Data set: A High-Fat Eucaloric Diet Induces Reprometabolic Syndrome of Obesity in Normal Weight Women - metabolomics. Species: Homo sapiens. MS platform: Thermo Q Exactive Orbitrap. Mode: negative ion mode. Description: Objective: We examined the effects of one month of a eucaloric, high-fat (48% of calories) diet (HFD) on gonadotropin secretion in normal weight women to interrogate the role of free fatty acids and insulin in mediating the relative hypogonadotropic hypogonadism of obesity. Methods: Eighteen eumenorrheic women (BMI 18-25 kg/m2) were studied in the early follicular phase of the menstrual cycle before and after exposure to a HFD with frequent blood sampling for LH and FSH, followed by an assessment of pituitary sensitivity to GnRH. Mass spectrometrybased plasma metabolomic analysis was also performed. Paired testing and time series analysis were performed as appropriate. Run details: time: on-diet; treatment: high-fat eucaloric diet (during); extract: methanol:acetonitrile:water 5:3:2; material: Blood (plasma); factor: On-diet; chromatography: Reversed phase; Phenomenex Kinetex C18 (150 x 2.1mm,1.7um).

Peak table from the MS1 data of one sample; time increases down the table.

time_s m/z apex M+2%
182 116.923 3.8e5 -
182 280.132 2.1e5 -
182 116.933 1.5e5 -
182 246.100 1.1e5 -
182 137.071 1.1e5 -
182 141.029 9.7e4 -
182 206.076 8.6e4 -
182 248.080 8.5e4 -
182 168.077 7.2e4 -
183 94.979 1.0e5 -
183 389.289 1.1e5 -
183 180.033 2.7e5 -
183 201.957 7.3e4 -
184 611.384 3.5e5 -
184 865.580 3.0e5 -
184 611.330 2.7e5 -
184 597.369 2.6e5 -
184 534.354 1.8e5 -
184 389.336 1.7e5 -
184 473.385 1.5e5 -
184 378.294 1.3e5 -
184 802.561 1.2e5 -
184 792.578 1.1e5 -
184 836.536 9.3e4 -
184 389.276 9.2e4 -
184 752.560 9.1e4 -
184 87.951 8.4e4 -
184 85.173 8.0e4 -
184 365.219 7.9e4 -
184 97.328 7.2e4 -
184 362.286 1.9e5 -
184 817.580 9.0e4 -
184 116.893 8.1e4 -
184 840.576 6.4e4 -
185 267.233 1.5e5 -
185 890.466 7.1e4 -
185 163.098 1.0e5 -
185 239.069 1.0e5 -
185 124.058 9.2e4 -
185 153.030 8.1e4 -
185 185.066 7.8e4 -
185 238.110 7.8e4 -
185 139.070 7.1e4 -
185 176.065 7.0e4 -
186 671.351 1.4e5 -
186 140.985 1.2e5 -
186 244.084 1.0e5 -
186 117.931 8.8e4 -
186 117.027 8.4e4 -
186 110.023 8.3e4 -
186 128.024 8.2e4 -
186 392.284 8.0e4 -
186 116.962 7.9e4 -
186 248.080 7.7e4 -
186 285.083 9.6e4 -
186 277.184 6.7e4 -
187 778.562 1.3e5 -
187 493.390 1.2e5 -
187 890.592 1.1e5 -
187 887.558 8.9e4 -
187 258.100 6.4e4 -
187 742.540 6.2e4 -
187 724.528 9.7e4 -
187 613.560 1.1e5 -
188 449.364 7.1e4 -
188 256.132 6.7e4 -
188 119.035 4.2e5 -
188 133.943 8.7e4 -
188 141.066 7.5e4 -
188 315.254 1.0e5 -
188 449.295 1.0e5 -
188 418.344 9.5e4 -
188 298.156 7.1e4 -
189 116.923 3.6e5 -
189 593.374 2.6e5 -
189 599.545 1.6e5 -
189 702.598 1.4e5 -
189 451.326 1.2e5 -
189 580.360 1.1e5 -
189 116.961 9.1e4 -
189 509.362 8.8e4 -
189 201.957 7.1e4 -
189 106.028 1.0e5 -
189 101.034 9.9e4 -
189 175.081 8.7e4 -
189 167.057 8.1e4 -
189 171.030 8.0e4 -
189 116.934 7.8e4 -
189 169.061 6.6e4 -
190 779.570 1.2e5 -
190 137.939 9.9e4 -
190 84.008 3.1e5 -
190 94.028 1.2e5 -
190 139.061 9.7e4 -
190 167.035 9.3e4 -
190 124.058 8.4e4 -
190 112.014 8.3e4 -
190 259.095 8.1e4 -
190 211.099 8.0e4 -
190 220.084 7.8e4 -
190 139.014 7.8e4 -
190 66.016 6.5e4 -
190 175.025 1.0e5 -
191 425.364 2.7e5 -
191 159.999 9.6e4 -
191 117.932 7.8e4 -
191 227.201 9.4e4 -
191 701.595 2.5e5 -
191 785.671 9.4e4 -
192 723.517 6.2e4 -
192 92.013 6.3e4 -
192 238.093 9.3e4 -
192 259.095 6.5e4 -
192 229.073 6.0e4 -
192 200.077 6.0e4 -
192 672.353 5.8e4 -
192 239.069 8.7e4 -
192 256.132 7.1e4 -
192 176.065 7.1e4 -
193 116.924 3.0e5 -
193 599.545 1.6e5 -
193 80.000 1.4e5 -
193 213.097 7.6e4 -
193 315.254 7.6e4 -
193 106.047 6.2e4 -
193 417.323 1.4e5 -
193 168.077 5.7e4 -
194 277.184 7.0e4 -
194 126.066 7.5e4 -
194 117.931 6.7e4 -
194 293.179 5.6e4 -
194 122.054 1.8e5 -
194 133.943 8.6e4 -
195 213.078 1.2e5 -
195 236.094 1.0e5 -
195 238.093 8.6e4 -
195 295.143 8.5e4 -
195 236.069 8.5e4 -
195 346.154 8.3e4 -
195 211.082 7.8e4 -
195 284.127 9.8e4 -
195 106.010 1.7e5 -
195 319.143 1.5e5 -
195 256.095 1.4e5 -
195 320.138 1.3e5 -
195 306.122 1.2e5 -
195 217.120 1.1e5 -
195 207.088 1.1e5 -
195 186.086 9.2e4 -
195 248.080 9.1e4 -
195 141.066 9.0e4 -
195 228.108 8.9e4 -
195 259.095 8.5e4 -
195 200.077 8.2e4 -
196 657.335 1.1e5 -
196 106.048 9.0e4 -
196 83.000 8.2e4 -
196 94.979 8.0e4 -
196 116.034 6.3e4 -
196 551.363 1.2e5 -
196 116.961 6.3e4 -
197 116.893 6.0e4 -
197 112.998 1.5e5 -
197 128.009 1.2e5 -
197 154.025 7.0e4 -
198 114.008 1.3e5 -
198 72.992 1.8e5 -
198 159.999 1.3e5 -
198 160.025 1.2e5 -
198 161.010 1.1e5 -
198 187.037 9.4e4 -
198 112.014 9.3e4 -
198 180.041 9.2e4 -
198 109.014 7.8e4 -
199 83.000 7.5e4 -
199 107.011 1.7e5 -
199 172.026 1.2e5 -
199 168.031 1.1e5 -
199 221.058 7.3e4 -
199 128.010 6.8e4 -
200 285.083 8.4e4 -
200 253.217 8.3e4 -
200 83.026 8.0e4 -
200 329.289 7.5e4 -
200 453.271 7.3e4 -
200 728.551 7.0e4 -
200 359.149 8.6e4 -
200 205.966 8.6e4 -
200 183.042 8.5e4 -
200 273.111 8.0e4 -
200 116.893 6.0e4 -
200 295.264 1.5e5 -
201 238.093 1.1e5 -
201 189.097 8.8e4 -
201 107.046 7.5e4 -
201 117.931 6.6e4 -
201 101.034 7.5e4 -
201 140.985 7.3e4 -
201 340.203 8.9e4 -
201 76.986 7.7e4 -
202 306.122 1.1e5 -
202 200.077 9.9e4 -
202 295.143 9.4e4 -
202 158.059 8.4e4 -
202 213.097 7.7e4 -
202 96.044 6.7e4 -
203 173.057 3.8e5 -
203 193.072 1.9e5 -
203 108.046 1.6e5 -
203 294.111 1.1e5 -
203 294.123 1.0e5 -
203 84.021 1.2e5 -
203 137.939 8.4e4 -
203 168.077 8.2e4 -
203 150.049 6.9e4 -
203 594.376 8.3e4 -
204 190.036 1.8e5 -
204 148.033 9.1e4 -
204 148.025 8.8e4 -
204 228.100 4.1e5 -
204 279.111 3.8e5 -
204 197.057 3.4e5 -
204 293.127 3.2e5 -
204 278.116 3.1e5 -
204 187.081 2.8e5 -
204 241.084 2.7e5 -
204 255.100 2.7e5 -
204 291.112 2.5e5 -
204 249.089 2.5e5 -
204 267.111 2.2e5 -
204 215.068 1.8e5 -
204 593.479 1.7e5 -
204 303.111 1.7e5 -
204 268.096 1.6e5 -
204 318.122 1.6e5 -
204 277.096 1.5e5 -
204 185.066 1.2e5 -
204 344.138 1.2e5 -
204 236.069 1.2e5 -
204 254.080 1.1e5 -
204 238.110 9.4e4 -
204 171.041 8.7e4 -
204 256.132 7.9e4 -
204 186.086 7.8e4 -
204 271.095 7.5e4 -
204 321.122 7.5e4 -
204 551.363 7.4e4 -
205 207.088 6.9e4 -
206 185.070 1.1e5 -
206 206.076 8.3e4 -
206 139.014 7.6e4 -
206 129.054 6.2e4 -
206 94.040 3.5e5 -
206 250.085 3.0e5 -
206 173.065 2.9e5 -
206 305.127 2.7e5 -
206 181.051 2.4e5 -
206 242.116 2.3e5 -
206 253.096 2.2e5 -
206 214.084 2.1e5 -
206 164.065 2.1e5 -
206 222.078 2.0e5 -
206 276.100 1.9e5 -
206 131.009 1.8e5 -
206 106.010 1.7e5 -
206 235.074 1.7e5 -
206 262.085 1.6e5 -
206 224.069 1.6e5 -
206 332.138 1.5e5 -
206 495.406 1.5e5 -
206 203.104 1.3e5 -
206 154.040 1.3e5 -
206 317.127 1.3e5 -
206 137.082 1.2e5 -
206 265.121 1.2e5 -
206 323.138 1.1e5 -
206 309.122 1.0e5 -
206 330.122 1.0e5 -
206 228.108 9.8e4 -
206 280.095 9.7e4 -
206 187.037 9.1e4 -
206 346.154 8.6e4 -
206 334.154 8.4e4 -
206 240.108 8.2e4 -
206 197.066 7.7e4 -
206 71.012 7.7e4 -
206 175.081 7.3e4 -
206 242.080 7.1e4 -
206 289.096 7.0e4 -
206 231.088 6.3e4 -
207 176.057 3.4e5 -
207 100.039 1.9e5 -
207 267.100 1.5e5 -
207 284.127 1.1e5 -
207 83.026 9.5e4 -
207 66.016 9.3e4 -
207 176.065 8.2e4 -
207 273.111 8.0e4 -
207 158.059 7.1e4 -
207 154.025 6.2e4 -
207 116.923 2.6e5 -
207 93.027 2.0e5 -
207 77.013 1.3e5 -
207 211.081 1.1e5 -
207 139.061 7.3e4 -
207 168.077 6.4e4 -
208 147.038 7.0e4 -
209 128.024 1.4e5 -
209 757.657 8.0e4 -
209 379.252 4.2e5 -
209 70.816 6.4e4 -
209 112.039 6.3e4 -
209 98.035 3.5e5 -
209 162.041 2.6e5 -
209 106.003 2.4e5 -
209 107.011 2.4e5 -
209 148.025 1.6e5 -
209 96.019 1.4e5 -
209 109.998 1.4e5 -
209 105.019 9.8e4 -
209 171.041 8.5e4 -
209 92.013 8.4e4 -
209 129.019 8.4e4 -
210 109.003 2.8e5 -
210 102.008 2.7e5 -
210 330.273 2.6e5 -
210 80.000 2.5e5 -
210 614.563 2.3e5 -
210 162.030 2.0e5 -
210 114.008 1.6e5 -
210 139.014 8.4e4 -
210 158.035 2.4e5 -
210 351.252 1.8e5 -
210 340.203 1.0e5 -
210 259.095 8.1e4 -
210 201.041 7.6e4 -
210 207.042 7.5e4 -
210 67.029 3.3e5 -
210 108.032 2.4e5 -
210 212.069 2.0e5 -
210 226.092 1.8e5 -
210 203.057 1.4e5 -
210 246.100 9.1e4 -
210 147.075 9.0e4 -
210 175.073 8.0e4 -
210 176.065 7.3e4 -
210 851.564 7.2e4 -
210 220.084 7.2e4 -
210 217.120 6.7e4 -
211 212.057 1.8e5 -
211 106.051 1.5e5 -
211 776.555 8.7e4 -
211 377.300 6.8e4 -
211 144.019 3.3e5 -
211 166.025 6.2e4 -
211 153.030 7.6e4 -
212 285.083 6.0e4 -
212 126.066 5.9e4 -
213 206.076 6.3e4 -
213 96.044 6.2e4 -
213 144.039 5.7e4 -
213 201.041 6.4e4 -
213 203.068 1.3e5 -
213 91.012 1.2e5 -
213 201.052 1.1e5 -
213 248.080 8.4e4 -
213 259.095 8.3e4 -
213 98.011 7.9e4 -
213 397.369 7.8e4 -
214 167.020 1.8e5 -
214 126.030 1.4e5 -
214 190.109 7.6e4 -
214 117.932 7.4e4 -
214 150.049 6.8e4 -
214 240.108 5.8e4 -
214 165.041 2.4e5 -
214 149.009 1.4e5 -
214 148.034 1.1e5 -
214 179.020 7.0e4 -
214 119.024 4.0e5 -
214 133.014 3.8e5 -
214 121.014 2.4e5 -
214 144.043 2.1e5 -
214 132.030 1.8e5 -
214 160.025 1.8e5 -
214 148.014 1.7e5 -
214 161.010 1.5e5 -
214 204.052 1.5e5 -
214 103.016 1.4e5 -
214 157.015 1.4e5 -
214 195.042 1.1e5 -
214 121.022 9.9e4 -
214 109.014 9.0e4 -
214 154.025 8.9e4 -
215 209.058 2.0e5 -
215 208.062 1.7e5 -
215 121.003 1.7e5 -
215 93.019 1.5e5 -
215 124.998 1.1e5 -
215 180.041 9.1e4 -
